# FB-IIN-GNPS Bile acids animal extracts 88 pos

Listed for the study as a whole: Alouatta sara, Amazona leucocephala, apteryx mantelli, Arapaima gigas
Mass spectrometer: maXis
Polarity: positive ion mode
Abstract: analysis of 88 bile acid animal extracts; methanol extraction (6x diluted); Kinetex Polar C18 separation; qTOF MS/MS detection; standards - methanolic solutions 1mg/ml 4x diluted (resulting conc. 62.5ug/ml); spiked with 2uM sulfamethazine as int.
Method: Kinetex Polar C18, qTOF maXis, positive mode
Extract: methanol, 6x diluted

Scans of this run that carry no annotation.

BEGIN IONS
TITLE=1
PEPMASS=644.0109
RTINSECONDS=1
373.959 42
562.021 47
582.020 80
602.019 375
603.029 98
644.012 999
END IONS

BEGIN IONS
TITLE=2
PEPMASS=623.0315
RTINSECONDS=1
287.947 36
289.943 61
290.926 37
331.954 92
351.960 74
353.957 40
393.971 187
395.967 43
413.977 120
415.972 131
455.989 152
457.983 52
475.993 202
477.990 327
478.989 40
540.006 911
541.009 116
558.017 285
559.019 40
623.032 999
END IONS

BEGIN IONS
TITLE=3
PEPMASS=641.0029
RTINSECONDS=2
206.974 101
582.025 135
602.025 999
603.022 165
641.010 150
END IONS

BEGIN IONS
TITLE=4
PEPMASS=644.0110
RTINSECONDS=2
168.003 53
253.964 62
507.742 72
562.048 73
582.023 125
602.025 479
603.024 73
619.988 57
622.020 90
639.986 51
644.009 999
END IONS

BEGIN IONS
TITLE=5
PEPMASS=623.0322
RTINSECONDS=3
269.938 39
289.943 53
331.953 111
333.949 37
351.962 66
353.957 43
393.970 196
413.977 118
415.973 117
455.987 171
457.985 57
475.994 198
477.989 351
540.006 930
541.010 121
558.015 306
623.032 999
END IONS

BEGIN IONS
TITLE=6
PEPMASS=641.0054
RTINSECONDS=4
275.076 65
519.985 68
521.995 72
538.008 71
602.025 999
603.015 129
637.977 66
641.007 259
END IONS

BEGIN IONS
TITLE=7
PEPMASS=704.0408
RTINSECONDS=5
121.997 63
264.938 54
602.024 336
644.013 999
645.014 234
646.023 85
657.986 56
685.962 77
END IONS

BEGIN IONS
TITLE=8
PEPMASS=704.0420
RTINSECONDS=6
352.993 51
373.849 50
602.017 389
603.038 80
644.013 999
645.018 254
685.943 59
END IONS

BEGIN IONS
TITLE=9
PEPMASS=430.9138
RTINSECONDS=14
104.108 149
119.013 27
134.019 24
158.964 999
168.966 76
169.985 184
170.976 22
181.992 33
199.996 27
216.926 22
221.019 229
223.019 23
226.952 427
227.974 25
228.037 67
236.990 97
267.047 40
280.089 207
295.957 32
296.019 32
296.067 182
297.070 32
298.057 29
332.037 25
348.008 32
360.031 52
361.980 23
365.111 46
END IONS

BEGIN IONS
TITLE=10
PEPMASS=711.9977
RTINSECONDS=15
96.922 180
106.949 154
112.897 146
122.926 117
158.964 161
169.985 147
174.937 221
185.958 208
190.910 173
216.924 256
221.019 412
226.950 547
232.898 404
234.897 211
236.991 143
237.974 185
242.926 829
248.870 211
258.899 229
280.090 999
281.098 116
296.064 639
297.069 94
305.961 375
321.944 165
368.875 106
378.906 102
447.879 112
END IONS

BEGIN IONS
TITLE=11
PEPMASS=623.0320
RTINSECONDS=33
289.943 47
290.927 38
331.954 126
351.959 81
353.958 43
373.965 51
393.971 207
395.966 47
413.977 144
415.974 138
455.986 214
457.984 67
475.994 204
477.989 386
478.991 40
540.006 995
541.009 131
558.016 338
559.020 48
623.032 999
END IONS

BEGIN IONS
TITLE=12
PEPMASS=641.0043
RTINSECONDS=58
548.086 243
602.018 999
603.028 243
641.006 315
END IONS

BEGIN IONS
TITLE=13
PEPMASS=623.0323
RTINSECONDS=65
287.948 41
289.943 58
329.957 40
331.955 102
333.949 37
351.959 74
353.957 44
393.971 185
395.969 39
413.977 118
415.972 113
455.987 187
457.985 61
475.993 205
477.990 358
478.989 42
540.006 999
541.009 108
558.018 320
559.018 38
623.032 932
END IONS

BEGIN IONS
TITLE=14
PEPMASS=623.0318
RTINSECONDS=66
269.939 40
287.947 48
289.943 77
290.927 42
331.954 124
333.951 42
351.961 95
353.955 44
393.970 250
395.967 46
413.978 149
415.973 151
455.988 197
457.985 60
475.993 237
477.990 389
478.986 38
540.007 997
541.009 105
558.018 338
559.019 39
623.033 999
END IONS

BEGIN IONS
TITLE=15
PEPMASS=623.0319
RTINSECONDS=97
269.938 36
287.947 41
289.944 67
290.926 38
291.936 46
329.957 48
331.954 124
333.950 46
349.965 36
351.960 76
353.957 35
373.963 40
393.970 218
413.977 156
415.971 155
455.987 179
457.983 77
475.993 222
477.989 362
478.989 49
540.006 999
541.008 110
558.014 321
559.018 41
623.030 965
END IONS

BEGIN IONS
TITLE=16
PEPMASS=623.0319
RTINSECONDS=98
245.937 39
287.949 34
289.944 72
290.926 40
291.938 42
311.948 37
331.954 117
333.948 40
351.960 83
353.955 53
393.971 244
395.967 46
413.978 156
415.972 143
455.988 191
457.984 54
475.994 215
477.990 377
478.990 46
540.007 999
541.009 110
558.018 343
623.032 927
END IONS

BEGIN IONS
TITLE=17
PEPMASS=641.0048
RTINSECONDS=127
284.111 171
340.152 183
389.422 166
395.841 210
596.956 155
602.022 999
END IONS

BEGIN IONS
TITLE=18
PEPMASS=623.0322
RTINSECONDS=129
269.939 55
287.947 38
289.943 71
290.930 46
329.959 41
331.954 125
351.960 83
353.956 44
373.964 40
393.971 220
395.965 46
413.976 146
415.974 133
455.987 193
457.985 50
475.993 227
477.989 394
478.991 47
540.007 985
541.009 115
558.017 310
559.018 48
623.032 999
END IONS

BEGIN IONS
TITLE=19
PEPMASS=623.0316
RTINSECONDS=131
125.992 38
269.936 39
287.947 35
289.944 54
290.927 36
291.939 42
311.949 35
329.959 39
331.953 118
333.948 39
351.961 89
352.945 39
353.956 41
373.963 41
393.971 186
395.969 47
413.978 114
415.973 137
455.987 179
457.987 58
475.992 227
477.990 357
478.986 34
540.007 999
541.009 111
558.017 298
559.019 37
623.032 925
END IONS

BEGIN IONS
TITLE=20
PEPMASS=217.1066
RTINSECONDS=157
111.047 100
125.061 51
151.941 64
156.064 59
158.097 130
159.094 59
168.082 106
169.077 61
170.096 80
172.074 121
173.083 82
186.097 147
187.093 52
198.128 999
199.133 180
200.136 61
212.958 58
END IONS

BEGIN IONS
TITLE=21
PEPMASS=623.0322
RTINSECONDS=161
287.950 35
289.943 68
290.928 37
309.952 42
329.958 42
331.954 115
333.949 40
351.960 79
353.955 37
373.963 40
393.971 206
395.967 42
413.978 144
415.974 126
455.987 201
457.983 68
475.993 247
477.990 383
478.990 43
540.006 999
541.011 119
558.017 309
559.020 44
623.032 996
END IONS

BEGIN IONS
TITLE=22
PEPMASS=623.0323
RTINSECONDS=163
287.946 48
289.942 67
331.954 102
333.949 44
351.960 98
353.958 40
373.962 48
393.970 219
395.965 44
413.977 146
415.972 141
455.988 210
457.984 57
475.993 259
477.990 400
478.988 45
540.006 999
541.007 101
558.018 340
559.020 41
623.032 969
END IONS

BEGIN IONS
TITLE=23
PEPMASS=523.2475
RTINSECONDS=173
108.044 36
116.056 33
124.075 54
131.046 36
134.056 38
152.057 41
195.132 41
207.056 36
221.084 35
246.144 38
253.101 42
256.064 30
259.094 30
277.071 33
286.072 31
320.130 29
329.192 33
337.159 29
352.219 68
354.244 999
355.249 230
368.153 32
380.222 45
398.237 126
399.246 66
505.237 35
521.259 29
523.246 531
END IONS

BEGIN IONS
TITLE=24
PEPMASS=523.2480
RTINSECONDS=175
126.018 55
147.079 49
152.067 49
155.080 48
170.094 69
205.098 52
213.070 49
214.142 56
216.033 54
218.119 50
219.110 54
236.081 75
246.150 61
273.086 62
279.048 49
279.106 50
282.144 60
304.024 52
308.122 53
337.231 66
352.232 117
354.242 999
355.247 331
398.234 110
489.266 51
490.180 59
507.249 52
523.249 660
END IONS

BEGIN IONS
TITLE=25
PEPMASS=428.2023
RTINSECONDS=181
104.110 171
124.997 97
157.092 82
161.063 47
168.102 60
169.090 55
177.056 59
178.052 79
184.073 999
185.077 57
187.077 83
195.116 51
196.078 55
198.013 47
218.049 55
219.069 52
245.140 49
247.095 57
254.045 58
275.172 54
301.108 61
309.129 55
318.125 49
347.190 53
376.203 50
398.188 47
399.138 47
428.202 130
END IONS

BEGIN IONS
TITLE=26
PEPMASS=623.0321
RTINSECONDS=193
269.937 42
287.946 54
289.944 56
291.939 40
329.957 46
331.953 104
333.950 37
351.960 92
353.955 42
393.971 232
395.964 43
413.977 150
415.973 111
455.987 194
457.983 75
475.994 228
477.989 393
478.985 36
540.005 999
541.008 131
558.017 348
559.018 43
623.031 983
END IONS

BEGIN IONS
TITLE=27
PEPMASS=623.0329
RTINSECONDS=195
125.991 39
287.947 38
289.944 81
291.939 36
329.960 36
331.953 126
351.959 86
353.954 55
393.970 234
395.964 37
413.977 155
415.971 154
455.987 175
457.980 64
475.993 221
477.988 370
478.989 37
540.006 999
541.010 111
558.016 325
559.018 40
623.031 986
END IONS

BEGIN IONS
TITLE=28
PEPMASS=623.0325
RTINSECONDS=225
289.942 38
331.954 106
351.960 82
353.955 42
373.963 37
393.971 174
395.968 40
413.978 119
415.973 125
455.988 151
457.983 49
475.994 197
477.989 338
540.006 874
541.009 106
558.018 288
623.032 999
END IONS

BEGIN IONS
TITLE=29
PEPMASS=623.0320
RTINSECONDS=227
287.948 39
289.944 46
331.954 106
333.948 37
351.959 61
353.955 38
393.970 172
413.977 123
415.973 119
455.987 193
457.984 62
475.994 189
477.989 340
478.986 38
540.006 989
541.009 112
558.017 309
623.032 999
END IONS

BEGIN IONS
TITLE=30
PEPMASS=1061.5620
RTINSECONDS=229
333.222 74
335.240 297
460.253 901
461.252 114
462.263 157
476.248 156
477.246 76
478.263 927
479.265 316
480.271 83
494.253 425
495.262 91
496.273 881
497.276 225
498.269 97
510.255 106
512.268 656
513.275 174
514.283 999
515.286 285
528.264 83
530.274 751
531.280 221
532.282 184
534.255 125
536.277 75
552.264 72
576.257 107
END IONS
